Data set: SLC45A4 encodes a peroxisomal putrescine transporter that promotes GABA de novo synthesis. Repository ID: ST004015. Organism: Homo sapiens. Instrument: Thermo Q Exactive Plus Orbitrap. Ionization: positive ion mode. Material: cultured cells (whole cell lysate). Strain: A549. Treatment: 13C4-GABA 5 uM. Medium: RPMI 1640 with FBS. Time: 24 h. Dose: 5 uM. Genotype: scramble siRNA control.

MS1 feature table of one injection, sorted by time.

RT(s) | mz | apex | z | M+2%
550 | 297.007 | 4.5e4 | - | -
550 | 364.016 | 3.8e4 | - | -
551 | 340.996 | 4.8e4 | - | -
551 | 159.016 | 3.2e4 | - | -
551 | 322.989 | 6.2e4 | - | -
551 | 281.029 | 4.4e4 | - | -
552 | 154.005 | 5.7e4 | - | -
553 | 183.024 | 6.8e4 | - | -
553 | 260.044 | 9.7e4 | - | -
553 | 182.026 | 7.0e4 | - | -
553 | 97.992 | 3.7e4 | - | -
553 | 240.999 | 3.5e4 | - | -
554 | 198.989 | 1.2e5 | - | -
554 | 299.970 | 7.3e4 | - | -
554 | 200.004 | 3.4e4 | - | -
554 | 173.078 | 3.3e4 | - | -
555 | 297.990 | 1.7e5 | - | -
555 | 177.007 | 6.7e4 | - | -
555 | 255.980 | 8.0e4 | - | -
555 | 339.017 | 6.7e4 | - | -
555 | 496.956 | 6.5e4 | - | -
555 | 502.973 | 6.3e4 | - | -
555 | 239.018 | 4.3e4 | - | -
555 | 237.978 | 3.2e4 | - | -
555 | 338.967 | 3.0e5 | 1 | -
555 | 379.993 | 8.6e4 | - | -
555 | 204.015 | 5.4e4 | - | -
555 | 280.953 | 4.4e4 | - | -
556 | 296.957 | 3.2e4 | - | -
556 | 480.979 | 3.1e4 | - | -
557 | 420.970 | 1.8e5 | - | -
557 | 223.008 | 7.0e4 | - | -
558 | 181.981 | 3.1e4 | - | -
558 | 247.003 | 1.6e5 | - | -
558 | 139.123 | 1.1e5 | - | -
558 | 206.027 | 1.2e5 | - | -
560 | 170.165 | 1.5e5 | - | -
560 | 404.992 | 6.2e4 | - | -
560 | 378.960 | 4.1e4 | - | -
563 | 278.955 | 5.9e4 | - | -
563 | 279.920 | 4.9e4 | - | -
564 | 344.984 | 1.9e5 | - | -
564 | 219.097 | 5.8e4 | - | -
565 | 282.932 | 3.8e4 | - | -
565 | 320.896 | 4.3e4 | - | -
570 | 245.113 | 1.1e5 | - | -
571 | 218.974 | 9.6e4 | - | -
571 | 260.001 | 7.2e4 | - | -
572 | 240.906 | 5.7e4 | - | -
572 | 246.923 | 5.5e4 | - | -
572 | 259.951 | 1.3e5 | - | -
572 | 322.909 | 8.3e4 | - | -
572 | 142.938 | 2.9e5 | - | -
572 | 164.920 | 2.2e5 | - | -
574 | 262.888 | 1.3e5 | - | -
574 | 281.933 | 8.5e4 | - | -
575 | 284.869 | 1.0e5 | - | -
575 | 262.165 | 3.8e4 | - | -
577 | 274.959 | 5.9e4 | - | -
577 | 306.851 | 4.6e4 | - | -
577 | 231.097 | 3.3e4 | - | -
577 | 437.345 | 3.2e4 | - | -
578 | 129.102 | 2.2e5 | - | -
579 | 348.070 | 5.5e4 | - | -
581 | 625.114 | 1.6e5 | - | -
581 | 333.152 | 3.2e4 | - | -
582 | 646.034 | 6.7e4 | - | -
582 | 138.055 | 5.3e4 | - | -
582 | 186.076 | 4.6e4 | - | -
582 | 652.052 | 1.7e5 | 1 | -
582 | 668.017 | 5.6e4 | - | -
582 | 750.019 | 3.4e4 | - | -
582 | 204.086 | 2.0e5 | - | -
582 | 674.033 | 5.9e4 | - | -
582 | 422.035 | 5.5e4 | - | -
582 | 626.117 | 3.7e4 | - | -
583 | 205.081 | 3.9e4 | - | -
583 | 293.195 | 3.3e4 | - | -
584 | 436.341 | 1.0e5 | - | -
585 | 172.097 | 6.3e4 | - | -
586 | 350.217 | 4.9e4 | - | -
587 | 168.154 | 6.5e4 | - | -
587 | 239.665 | 5.4e4 | - | -
588 | 478.323 | 7.7e4 | - | -
588 | 351.535 | 7.1e4 | - | -
588 | 708.079 | 1.4e5 | 1 | -
588 | 702.062 | 5.9e4 | - | -
588 | 176.084 | 3.7e4 | - | -
588 | 306.263 | 3.1e4 | - | -
588 | 705.070 | 3.6e4 | - | -
588 | 148.097 | 3.2e4 | - | -
589 | 332.561 | 1.0e5 | - | -
589 | 464.307 | 5.4e4 | - | -
589 | 195.624 | 5.3e4 | - | -
589 | 675.105 | 3.9e4 | - | -
589 | 253.081 | 3.6e4 | - | -
589 | 784.064 | 8.5e4 | - | -
589 | 164.056 | 4.5e4 | - | -
589 | 762.083 | 3.8e4 | - | -
589 | 431.384 | 1.1e5 | - | -
589 | 338.341 | 5.2e4 | - | -
590 | 175.119 | 5.9e4 | - | -
590 | 357.055 | 3.2e4 | - | -
590 | 335.073 | 1.1e5 | - | -
591 | 124.059 | 9.4e4 | - | -
592 | 259.154 | 3.8e4 | - | -
592 | 285.188 | 3.1e4 | - | -
593 | 191.066 | 6.5e4 | - | -
593 | 110.071 | 4.0e4 | - | -
593 | 273.253 | 4.0e4 | - | -
594 | 189.073 | 3.6e4 | - | -
595 | 350.155 | 2.2e5 | 1 | -
595 | 371.043 | 6.0e4 | - | -
595 | 447.029 | 4.6e4 | - | -
595 | 331.002 | 3.3e4 | - | -
596 | 349.061 | 1.2e5 | - | -
596 | 365.026 | 3.1e4 | - | -
596 | 615.153 | 4.0e4 | - | -
596 | 157.049 | 3.4e4 | - | -
597 | 325.042 | 4.1e4 | - | -
598 | 112.051 | 4.4e4 | - | -
598 | 353.974 | 3.3e4 | - | -
598 | 432.387 | 3.1e4 | - | -
598 | 168.102 | 4.8e4 | - | -
599 | 237.996 | 9.8e4 | - | -
599 | 216.014 | 9.2e4 | - | -
599 | 291.016 | 3.8e4 | - | -
600 | 147.080 | 3.2e4 | - | -
600 | 234.025 | 1.7e5 | - | -
601 | 589.043 | 1.6e5 | 1 | -
601 | 164.078 | 5.1e4 | - | -
601 | 605.008 | 3.4e4 | - | -
601 | 405.008 | 1.2e5 | - | -
601 | 611.025 | 8.9e4 | - | -
602 | 422.035 | 1.4e5 | - | -
602 | 633.007 | 3.9e4 | - | -
602 | 132.077 | 3.1e4 | - | -
603 | 162.907 | 8.5e4 | - | -
604 | 188.128 | 3.9e4 | - | -
604 | 198.185 | 3.9e4 | - | -
610 | 156.948 | 3.1e4 | - | -
614 | 184.889 | 4.8e4 | - | -
614 | 280.953 | 3.4e4 | - | -
615 | 286.942 | 6.1e4 | - | -
615 | 265.955 | 6.0e4 | - | -
615 | 144.927 | 8.7e4 | - | -
615 | 250.949 | 3.5e4 | - | -
615 | 378.960 | 3.3e4 | - | -
616 | 107.967 | 6.1e4 | - | -
617 | 111.055 | 5.2e4 | - | -
618 | 234.917 | 5.0e4 | - | -
618 | 302.973 | 1.5e5 | - | -
618 | 255.980 | 3.2e4 | - | -
619 | 226.987 | 4.2e4 | - | -
619 | 186.995 | 1.0e5 | - | -
620 | 502.973 | 4.0e4 | - | -
620 | 104.993 | 2.2e5 | - | -
621 | 168.946 | 1.1e5 | - | -
621 | 426.987 | 8.4e4 | - | -
624 | 208.169 | 3.1e4 | - | -
625 | 306.093 | 4.6e4 | - | -
626 | 170.057 | 1.2e5 | - | -
628 | 450.018 | 5.3e4 | - | -
628 | 243.026 | 3.3e4 | - | -
630 | 428.036 | 1.4e5 | 1 | -
631 | 262.897 | 6.7e4 | - | -
632 | 297.907 | 3.2e4 | - | -
632 | 281.942 | 3.2e4 | - | -
633 | 352.305 | 3.2e4 | - | -
634 | 152.100 | 4.0e4 | - | -
635 | 398.904 | 3.6e4 | - | -
636 | 249.071 | 6.6e4 | - | -
638 | 284.959 | 4.0e4 | - | -
641 | 203.150 | 5.6e4 | - | -
642 | 236.944 | 4.9e4 | - | -
643 | 178.024 | 4.5e4 | - | -
643 | 156.042 | 1.8e5 | - | -
645 | 243.983 | 5.4e4 | - | -
648 | 255.989 | 3.1e4 | - | -
648 | 297.916 | 2.0e5 | - | -
649 | 360.883 | 7.0e4 | - | -
649 | 278.880 | 4.5e4 | - | -
651 | 237.978 | 1.5e5 | - | -
651 | 316.910 | 3.5e4 | - | -
652 | 316.960 | 9.5e4 | - | -
652 | 474.826 | 5.9e4 | - | -
652 | 496.808 | 4.0e4 | - | -
653 | 332.884 | 3.1e4 | - | -
654 | 177.957 | 5.7e4 | - | -
654 | 240.924 | 2.0e5 | - | -
655 | 342.238 | 3.3e4 | - | -
655 | 85.042 | 3.1e4 | - | -
655 | 183.974 | 4.3e4 | - | -
656 | 380.857 | 5.4e4 | - | -
657 | 300.891 | 9.1e4 | - | -
657 | 275.934 | 1.4e5 | - | -
657 | 379.917 | 3.1e4 | 3 | -
658 | 376.848 | 9.7e4 | - | -
658 | 373.911 | 8.1e4 | - | -
658 | 279.005 | 9.8e4 | - | -
658 | 382.865 | 9.3e4 | - | -
659 | 430.862 | 4.0e4 | - | -
659 | 260.010 | 3.2e4 | - | -
660 | 452.844 | 6.4e4 | - | -
660 | 158.922 | 6.9e4 | - | -
662 | 398.830 | 3.4e4 | - | -
662 | 395.893 | 5.2e4 | - | -
662 | 338.892 | 1.2e5 | - | -
662 | 354.866 | 1.2e5 | - | -
662 | 256.889 | 5.2e4 | - | -
669 | 746.096 | 4.7e4 | - | -
669 | 625.004 | 9.3e4 | - | -
670 | 405.008 | 1.1e5 | - | -
670 | 136.078 | 3.3e4 | - | -
670 | 603.022 | 2.0e5 | 1 | -
671 | 581.040 | 4.3e4 | - | -
671 | 401.206 | 1.1e5 | - | -
671 | 555.977 | 3.4e4 | - | -
671 | 366.040 | 1.8e5 | 1 | -
671 | 422.035 | 1.1e5 | - | -
671 | 360.032 | 8.2e4 | - | -
671 | 665.127 | 7.7e4 | - | -
671 | 380.129 | 6.5e4 | - | -
671 | 149.128 | 5.4e4 | - | -
672 | 464.018 | 1.9e5 | - | -
672 | 479.981 | 6.5e4 | - | -
672 | 449.336 | 5.5e4 | - | -
672 | 388.022 | 4.4e4 | - | -
672 | 577.959 | 3.6e4 | - | -
672 | 501.963 | 3.5e4 | - | -
672 | 304.066 | 1.1e5 | - | -
672 | 401.049 | 7.6e4 | - | -
672 | 458.000 | 6.6e4 | - | -
673 | 345.061 | 1.7e5 | 1 | -
673 | 399.144 | 2.3e5 | 1 | -
673 | 486.000 | 4.8e4 | - | -
673 | 423.031 | 4.2e4 | - | -
673 | 583.977 | 3.5e4 | - | -
677 | 444.379 | 1.2e5 | - | -
677 | 373.175 | 4.0e4 | - | -
677 | 420.278 | 9.1e4 | - | -
683 | 360.874 | 6.8e4 | - | -
685 | 335.180 | 4.6e4 | - | -
685 | 117.114 | 4.1e4 | - | -
685 | 445.382 | 3.5e4 | - | -
685 | 398.904 | 3.1e4 | - | -
687 | 340.883 | 3.7e4 | - | -
691 | 151.168 | 4.2e4 | - | -
691 | 181.164 | 7.9e4 | - | -
692 | 402.210 | 3.2e4 | - | -
692 | 567.930 | 4.0e4 | - | -
693 | 337.898 | 3.7e4 | - | -
693 | 530.988 | 3.4e4 | - | -
693 | 649.943 | 4.5e4 | - | -
693 | 510.007 | 3.3e4 | - | -
694 | 551.967 | 8.4e4 | - | -
694 | 570.998 | 3.1e4 | - | -
695 | 525.029 | 4.5e4 | - | -
695 | 529.985 | 2.6e5 | - | -
696 | 586.975 | 3.8e4 | - | -
697 | 181.167 | 3.8e4 | - | -
697 | 179.155 | 1.4e5 | - | -
698 | 137.065 | 5.0e4 | - | -
703 | 164.056 | 3.4e4 | - | -
705 | 85.042 | 3.2e4 | - | -
706 | 180.109 | 4.9e4 | - | -
710 | 335.070 | 1.0e5 | - | -
711 | 367.139 | 3.8e4 | - | -
711 | 313.088 | 1.3e5 | - | -
711 | 185.070 | 3.4e4 | - | -
712 | 192.123 | 2.2e5 | - | -
712 | 262.050 | 6.5e4 | - | -
712 | 242.126 | 6.4e4 | - | -
712 | 271.107 | 5.3e4 | - | -
712 | 168.154 | 4.8e4 | - | -
713 | 282.041 | 5.9e4 | - | -
713 | 304.031 | 1.5e5 | - | -
713 | 128.174 | 7.4e4 | - | -
713 | 297.114 | 4.4e4 | - | -
713 | 291.097 | 4.0e4 | - | -
713 | 222.029 | 3.8e4 | - | -
713 | 323.067 | 3.2e4 | - | -
713 | 237.093 | 6.7e4 | - | -
713 | 347.995 | 5.6e4 | - | -
714 | 326.013 | 1.5e5 | - | -
714 | 376.195 | 5.0e4 | - | -
715 | 402.000 | 3.9e4 | - | -
715 | 357.052 | 3.8e4 | - | -
715 | 121.105 | 3.7e4 | - | -
716 | 119.118 | 1.1e5 | - | -
716 | 373.100 | 4.1e4 | - | -
717 | 288.058 | 5.4e4 | - | -
717 | 304.022 | 3.2e4 | - | -
718 | 364.044 | 5.4e4 | - | -
718 | 202.143 | 3.4e4 | - | -
719 | 228.037 | 1.0e5 | - | -
719 | 310.040 | 4.5e4 | - | -
720 | 176.116 | 5.1e4 | - | -
721 | 127.143 | 1.6e5 | - | -
724 | 127.098 | 1.0e5 | - | -
727 | 112.087 | 7.2e4 | - | -
727 | 197.100 | 3.6e4 | - | -
729 | 129.113 | 5.0e4 | - | -
729 | 286.248 | 3.4e4 | - | -
730 | 130.097 | 2.5e5 | - | -
734 | 506.957 | 7.4e4 | - | -
734 | 528.939 | 3.9e4 | - | -
736 | 502.001 | 1.7e5 | 1 | -
738 | 484.975 | 6.5e4 | - | -
748 | 121.124 | 1.5e5 | - | -
749 | 138.128 | 1.6e5 | - | -
749 | 133.097 | 1.1e5 | - | -
749 | 123.112 | 3.2e4 | - | -
750 | 121.102 | 6.4e4 | - | -
754 | 173.078 | 3.7e4 | - | -
754 | 140.141 | 6.3e4 | - | -
755 | 76.103 | 6.2e4 | - | -
756 | 161.116 | 4.0e4 | - | -
757 | 91.114 | 4.8e4 | - | -
759 | 316.910 | 3.2e4 | - | -
761 | 240.916 | 4.8e4 | - | -
764 | 613.158 | 1.1e5 | 1 | -
764 | 635.140 | 3.3e4 | - | -
766 | 138.136 | 8.6e4 | - | -
766 | 239.665 | 3.3e4 | - | -
767 | 110.142 | 6.5e4 | - | -
767 | 199.127 | 3.7e4 | - | -
767 | 147.113 | 1.2e5 | - | -
768 | 483.991 | 8.4e4 | - | -
770 | 92.131 | 1.1e5 | - | -
771 | 136.121 | 3.1e4 | - | -
772 | 379.993 | 3.4e4 | - | -
773 | 85.042 | 3.2e4 | - | -
774 | 281.942 | 3.8e4 | - | -
774 | 300.937 | 2.4e5 | - | -
774 | 147.168 | 1.0e5 | - | -
775 | 223.008 | 4.4e4 | - | -
775 | 502.973 | 3.3e4 | - | -
775 | 376.922 | 5.1e4 | - | -
776 | 218.934 | 1.0e5 | - | -
777 | 158.996 | 6.8e4 | - | -
777 | 297.990 | 5.2e4 | - | -
777 | 480.908 | 3.2e4 | - | -
778 | 382.939 | 6.4e4 | - | -
779 | 338.967 | 1.2e5 | - | -
779 | 420.970 | 8.6e4 | - | -
779 | 187.191 | 7.0e4 | - | -
779 | 177.007 | 4.4e4 | - | -
779 | 203.223 | 1.2e5 | - | -
780 | 523.997 | 6.3e4 | - | -
780 | 189.159 | 4.0e4 | - | -
780 | 260.044 | 4.6e4 | - | -
782 | 246.181 | 4.5e4 | - | -
782 | 129.139 | 6.9e4 | - | -
783 | 278.955 | 5.9e4 | - | -
783 | 398.904 | 4.5e4 | - | -
784 | 322.918 | 1.1e5 | - | -
792 | 257.932 | 6.2e4 | - | -
795 | 262.888 | 3.4e4 | - | -
799 | 262.897 | 1.2e5 | - | -
799 | 142.938 | 2.4e5 | - | -
799 | 259.951 | 3.4e4 | - | -
799 | 85.042 | 3.2e4 | - | -
800 | 218.975 | 3.1e4 | - | -
801 | 112.051 | 8.5e4 | - | -
801 | 297.906 | 3.1e4 | - | -
801 | 382.855 | 3.4e4 | - | -
805 | 144.102 | 6.1e4 | - | -
805 | 242.641 | 5.4e4 | - | -
806 | 278.880 | 3.1e4 | - | -
810 | 340.883 | 5.1e4 | - | -
811 | 382.865 | 5.9e4 | - | -
814 | 85.042 | 3.3e4 | - | -
816 | 284.888 | 1.0e5 | - | -
817 | 300.891 | 6.2e4 | - | -
819 | 85.042 | 3.3e4 | - | -
821 | 85.042 | 3.3e4 | - | -
822 | 179.128 | 3.8e4 | - | -
825 | 357.249 | 3.1e4 | - | -
833 | 85.042 | 3.1e4 | - | -
837 | 220.925 | 1.4e5 | - | -
843 | 85.042 | 3.2e4 | - | -
844 | 389.214 | 3.4e4 | - | -
846 | 369.249 | 4.3e4 | - | -
850 | 85.042 | 3.4e4 | - | -
852 | 185.128 | 4.1e4 | - | -
853 | 85.042 | 3.2e4 | - | -
867 | 384.207 | 3.2e4 | - | -
869 | 85.042 | 3.2e4 | - | -
871 | 130.159 | 1.7e5 | - | -
880 | 85.042 | 3.2e4 | - | -
880 | 337.104 | 3.4e4 | - | -
883 | 85.042 | 3.5e4 | - | -
894 | 265.955 | 3.1e4 | - | -
898 | 85.042 | 3.2e4 | - | -
902 | 180.109 | 3.4e4 | - | -
907 | 107.967 | 6.3e4 | - | -
912 | 244.932 | 4.0e4 | - | -
919 | 85.042 | 3.3e4 | - | -
919 | 274.910 | 4.9e4 | - | -
